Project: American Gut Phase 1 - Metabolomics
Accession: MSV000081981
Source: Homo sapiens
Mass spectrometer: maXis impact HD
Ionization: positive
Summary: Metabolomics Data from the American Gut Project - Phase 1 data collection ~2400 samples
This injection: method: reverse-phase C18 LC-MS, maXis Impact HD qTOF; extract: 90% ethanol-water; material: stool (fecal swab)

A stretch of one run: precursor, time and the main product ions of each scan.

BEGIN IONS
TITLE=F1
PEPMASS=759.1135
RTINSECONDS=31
121.064 23
138.090 25
413.974 4
415.975 4
477.990 3
540.000 8
558.015 5
622.029 100
623.034 12
END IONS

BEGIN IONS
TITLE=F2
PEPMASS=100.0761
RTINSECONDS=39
97.009 8
100.076 100
END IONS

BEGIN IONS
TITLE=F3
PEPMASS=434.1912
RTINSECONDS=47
120.077 4
129.076 6
149.060 9
150.002 6
155.123 6
161.076 6
166.085 8
169.095 18
187.057 5
189.055 5
195.028 4
222.050 7
235.056 6
241.128 7
250.076 4
252.076 5
254.074 4
257.194 7
260.949 5
267.170 5
272.134 6
281.057 8
289.174 9
308.208 4
314.190 6
343.152 4
365.164 5
370.167 6
375.674 6
376.177 6
379.106 4
386.084 6
432.251 4
434.189 100
END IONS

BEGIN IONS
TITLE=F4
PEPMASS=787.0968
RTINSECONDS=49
227.927 4
289.947 4
455.985 4
540.010 13
622.027 100
623.029 18
END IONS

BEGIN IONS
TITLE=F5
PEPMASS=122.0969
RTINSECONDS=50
79.987 4
92.059 4
93.069 10
94.024 4
94.070 7
104.058 5
106.051 2
120.080 22
122.096 100
END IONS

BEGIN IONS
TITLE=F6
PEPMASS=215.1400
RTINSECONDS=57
116.069 100
131.930 79
143.996 82
154.043 88
172.950 70
173.126 73
178.915 61
189.029 79
195.952 67
END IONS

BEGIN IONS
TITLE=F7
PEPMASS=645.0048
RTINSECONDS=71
242.030 83
290.988 60
320.050 67
345.902 100
349.875 87
353.956 77
405.004 83
443.150 70
460.893 63
469.170 67
480.949 60
496.444 70
551.952 90
604.748 77
END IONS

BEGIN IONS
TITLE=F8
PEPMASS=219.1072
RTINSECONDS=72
110.069 10
130.047 8
131.028 13
162.907 13
173.125 10
175.050 16
190.963 7
194.837 7
215.039 9
217.106 100
219.108 61
END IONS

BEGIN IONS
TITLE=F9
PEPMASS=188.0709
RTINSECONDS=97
90.946 6
105.936 6
115.055 7
117.002 7
117.058 7
118.063 11
135.950 12
136.954 5
143.074 14
144.080 18
145.131 7
145.928 4
146.058 56
151.115 6
153.953 7
154.959 7
156.049 9
163.937 16
170.056 4
170.972 6
181.948 11
188.068 100
END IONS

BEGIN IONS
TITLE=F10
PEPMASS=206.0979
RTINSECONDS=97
115.052 6
117.056 3
117.069 4
118.068 17
119.071 6
131.071 3
132.080 10
136.944 5
143.074 11
144.079 16
146.061 55
155.059 3
159.095 4
170.058 12
172.061 3
186.959 3
187.970 4
188.070 100
189.051 3
189.074 17
END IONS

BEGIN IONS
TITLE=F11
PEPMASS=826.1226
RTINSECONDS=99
146.060 6
188.070 30
189.069 5
205.095 27
206.106 4
207.980 6
227.079 6
230.908 5
250.913 10
254.930 7
269.932 11
289.942 5
330.899 7
331.951 6
349.955 6
373.436 9
391.980 6
436.102 5
437.141 8
455.981 5
461.883 6
470.098 5
475.996 5
477.974 4
540.013 17
558.014 14
570.242 4
602.968 6
622.027 100
623.038 17
646.023 5
685.359 9
705.989 7
746.224 7
778.766 6
791.282 6
END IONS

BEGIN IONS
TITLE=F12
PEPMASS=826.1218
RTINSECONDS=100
146.066 5
179.000 4
188.072 11
189.073 5
205.094 20
206.092 4
229.920 5
234.073 4
255.115 5
271.074 4
272.934 4
289.946 6
361.981 4
393.971 4
408.861 3
413.972 9
414.916 4
455.980 4
457.969 4
460.138 4
511.987 5
540.012 9
542.174 4
599.117 4
605.651 4
621.930 3
622.027 100
622.978 8
623.034 14
643.997 4
645.016 3
671.380 5
687.038 5
690.503 5
730.942 7
734.732 3
END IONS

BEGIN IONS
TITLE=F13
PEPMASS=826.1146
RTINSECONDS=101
188.071 16
188.802 4
205.094 23
208.923 4
227.081 3
227.984 5
289.936 3
294.937 3
299.103 3
374.744 4
411.975 3
520.005 3
540.009 6
558.032 5
607.048 4
621.974 6
622.031 100
623.042 7
END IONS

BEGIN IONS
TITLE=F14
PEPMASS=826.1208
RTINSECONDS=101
143.066 3
146.059 8
188.072 17
189.070 4
205.097 17
206.098 9
517.900 4
539.995 3
540.029 3
558.019 6
622.029 100
623.020 10
743.532 3
END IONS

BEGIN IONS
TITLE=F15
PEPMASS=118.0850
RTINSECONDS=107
91.053 8
118.085 100
END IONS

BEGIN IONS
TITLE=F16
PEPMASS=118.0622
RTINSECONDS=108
81.018 27
90.949 58
91.053 100
END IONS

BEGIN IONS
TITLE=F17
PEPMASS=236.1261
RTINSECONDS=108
118.068 4
119.072 25
120.080 13
150.062 4
162.130 4
190.122 100
191.125 11
236.128 94
END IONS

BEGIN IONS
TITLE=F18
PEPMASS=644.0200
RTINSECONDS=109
182.081 41
193.061 57
205.095 52
216.967 74
250.063 50
270.092 54
287.941 39
289.124 43
318.948 43
325.085 63
368.172 41
393.868 43
412.991 35
442.064 35
478.664 100
479.028 46
485.002 50
534.874 57
582.014 59
582.068 48
584.383 39
615.046 72
641.004 37
END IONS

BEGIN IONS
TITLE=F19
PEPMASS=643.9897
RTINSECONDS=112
186.090 70
244.049 70
369.868 67
402.947 72
420.188 46
443.489 100
472.170 37
473.771 48
504.542 52
549.705 41
565.959 57
572.201 54
602.021 98
612.576 57
627.320 37
END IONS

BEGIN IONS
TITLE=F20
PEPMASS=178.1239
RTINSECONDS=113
79.022 5
84.954 6
119.047 18
150.013 13
151.111 8
153.036 8
178.121 100
END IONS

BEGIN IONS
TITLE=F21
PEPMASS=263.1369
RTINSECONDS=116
115.006 6
132.098 3
138.054 3
162.085 4
235.054 3
261.131 100
263.134 28
END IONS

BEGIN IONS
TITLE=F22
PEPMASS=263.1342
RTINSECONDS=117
125.980 5
139.054 4
235.042 3
261.091 7
261.131 100
263.132 24
END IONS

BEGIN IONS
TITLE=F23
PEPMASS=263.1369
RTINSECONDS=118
261.130 100
263.136 33
END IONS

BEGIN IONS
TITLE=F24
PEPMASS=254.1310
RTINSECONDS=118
87.043 7
89.059 49
103.037 21
107.072 3
119.070 5
119.088 3
121.085 7
131.069 6
133.084 31
147.064 10
151.100 6
164.070 9
177.111 8
191.081 5
207.122 8
235.115 8
239.149 100
END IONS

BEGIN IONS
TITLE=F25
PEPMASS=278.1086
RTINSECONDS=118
114.064 14
136.055 23
153.044 18
188.072 15
191.049 11
199.853 12
207.048 11
211.943 13
215.139 11
217.085 20
219.106 11
233.058 14
243.114 13
252.108 18
254.285 14
259.112 14
260.118 15
266.933 14
275.103 14
276.112 100
278.105 27
END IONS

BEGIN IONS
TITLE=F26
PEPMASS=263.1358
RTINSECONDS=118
261.130 100
263.136 31
END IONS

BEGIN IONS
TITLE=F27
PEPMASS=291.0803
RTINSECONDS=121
86.093 7
121.027 8
129.973 7
138.878 6
151.029 5
159.984 7
161.026 6
168.966 7
178.996 6
190.014 8
204.099 5
205.015 7
207.020 4
214.018 7
225.030 5
225.838 7
239.063 10
249.977 6
250.089 5
253.092 6
265.097 7
269.291 10
270.010 6
273.100 5
275.953 7
289.091 100
291.078 34
END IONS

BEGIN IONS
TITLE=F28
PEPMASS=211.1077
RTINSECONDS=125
108.045 4
118.052 6
120.005 5
120.080 7
122.025 7
122.095 14
139.121 12
140.039 5
150.088 10
151.092 10
155.895 6
167.119 27
168.122 7
175.084 4
177.199 5
186.961 7
194.084 6
194.993 5
195.127 5
211.105 100
END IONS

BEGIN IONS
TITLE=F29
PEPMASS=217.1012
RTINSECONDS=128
84.960 6
99.098 9
132.060 8
132.922 7
133.928 7
136.077 8
143.074 13
144.080 41
145.084 21
147.029 8
162.008 9
166.945 9
172.039 7
176.926 9
176.987 7
192.938 6
192.956 6
193.092 12
202.081 9
203.058 5
217.104 100
END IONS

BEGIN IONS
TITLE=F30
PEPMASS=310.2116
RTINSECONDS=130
103.039 10
103.074 12
122.063 8
125.110 7
135.976 9
136.049 7
173.116 6
184.866 7
198.078 10
210.982 6
226.106 10
234.128 7
242.972 8
248.226 9
263.848 8
264.872 12
266.092 8
270.866 9
288.142 24
290.128 12
293.144 9
294.091 7
308.131 8
310.212 100
END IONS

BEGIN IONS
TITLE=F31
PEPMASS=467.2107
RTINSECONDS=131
85.048 4
130.061 5
138.116 6
186.120 3
216.128 6
227.073 6
238.153 5
245.099 6
258.013 3
304.074 5
305.150 8
306.167 6
329.072 5
349.071 3
377.915 6
381.068 3
387.134 3
391.157 6
401.107 3
408.120 4
420.225 5
447.185 4
448.195 3
449.956 3
465.036 5
465.132 19
467.206 100
END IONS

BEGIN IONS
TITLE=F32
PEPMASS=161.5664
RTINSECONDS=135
112.988 14
118.998 22
124.993 11
126.044 62
127.073 13
135.048 14
139.050 100
143.001 10
143.065 11
145.019 41
146.022 11
148.058 74
154.941 7
155.022 13
159.034 24
END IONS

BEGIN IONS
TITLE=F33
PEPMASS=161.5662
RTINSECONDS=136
100.028 20
100.992 41
109.970 17
117.039 59
118.999 39
124.989 15
125.962 11
126.042 67
128.043 23
136.999 22
139.054 36
143.042 25
145.018 11
146.024 19
148.057 100
END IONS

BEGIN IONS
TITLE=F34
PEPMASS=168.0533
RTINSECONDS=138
84.961 13
97.075 6
102.969 10
116.965 5
126.043 17
139.050 10
146.041 11
148.058 10
151.030 10
153.013 6
155.037 10
157.011 9
168.052 100
END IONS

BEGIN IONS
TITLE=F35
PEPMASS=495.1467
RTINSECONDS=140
113.081 7
120.087 5
155.069 7
169.990 7
177.051 11
197.047 4
205.050 7
219.141 8
221.043 6
221.127 9
227.017 9
246.989 6
252.076 4
281.021 8
283.122 5
302.114 5
349.178 6
355.265 5
375.198 19
379.027 13
393.257 6
434.109 6
436.841 5
441.129 8
492.133 5
493.183 13
493.279 7
495.148 100
END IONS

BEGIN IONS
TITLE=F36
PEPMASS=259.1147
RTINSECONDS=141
84.960 9
86.058 8
115.050 7
116.072 8
163.939 5
175.147 8
186.084 15
203.052 8
217.044 9
228.085 5
235.026 7
239.043 8
254.061 8
259.115 100
END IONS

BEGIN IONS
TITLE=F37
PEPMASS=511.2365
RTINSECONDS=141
146.061 4
147.043 4
148.990 6
160.878 6
168.059 6
179.095 4
185.092 5
197.125 5
198.090 4
205.146 7
210.115 5
213.158 7
270.059 4
300.028 6
309.128 5
326.870 8
327.004 5
340.751 4
340.944 5
342.135 7
349.150 7
349.181 10
350.188 5
369.215 5
403.121 5
403.205 6
455.069 9
462.658 7
471.038 5
488.237 5
491.259 4
496.195 5
496.235 6
498.175 6
509.164 48
511.232 100
END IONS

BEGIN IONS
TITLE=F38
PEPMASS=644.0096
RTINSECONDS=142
111.044 7
116.062 9
164.927 7
177.110 7
208.078 8
272.095 7
275.102 6
292.016 10
299.182 10
310.145 8
327.178 9
351.097 7
360.985 7
365.140 11
366.206 6
398.697 9
402.004 10
409.000 8
415.971 8
435.116 9
474.057 10
490.291 6
521.081 8
535.086 7
556.173 6
560.613 6
564.334 7
575.954 7
582.043 9
595.606 10
602.028 8
603.214 7
640.992 7
641.358 8
642.231 6
644.008 100
END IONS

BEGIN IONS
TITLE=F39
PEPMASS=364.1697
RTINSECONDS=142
86.068 5
87.075 4
126.952 4
127.077 5
133.081 5
137.109 5
145.066 5
157.107 6
176.107 6
179.109 5
190.023 6
190.052 5
203.086 7
205.074 5
213.056 5
219.076 7
222.020 4
231.087 12
246.117 5
262.100 4
275.108 10
278.922 6
286.058 5
289.153 5
297.059 6
319.134 34
333.138 4
339.868 5
340.018 5
349.008 4
356.147 5
364.167 100
END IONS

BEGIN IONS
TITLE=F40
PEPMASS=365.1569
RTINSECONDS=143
87.043 2
116.070 2
143.118 2
149.015 3
154.090 2
251.076 2
363.162 54
365.157 100
END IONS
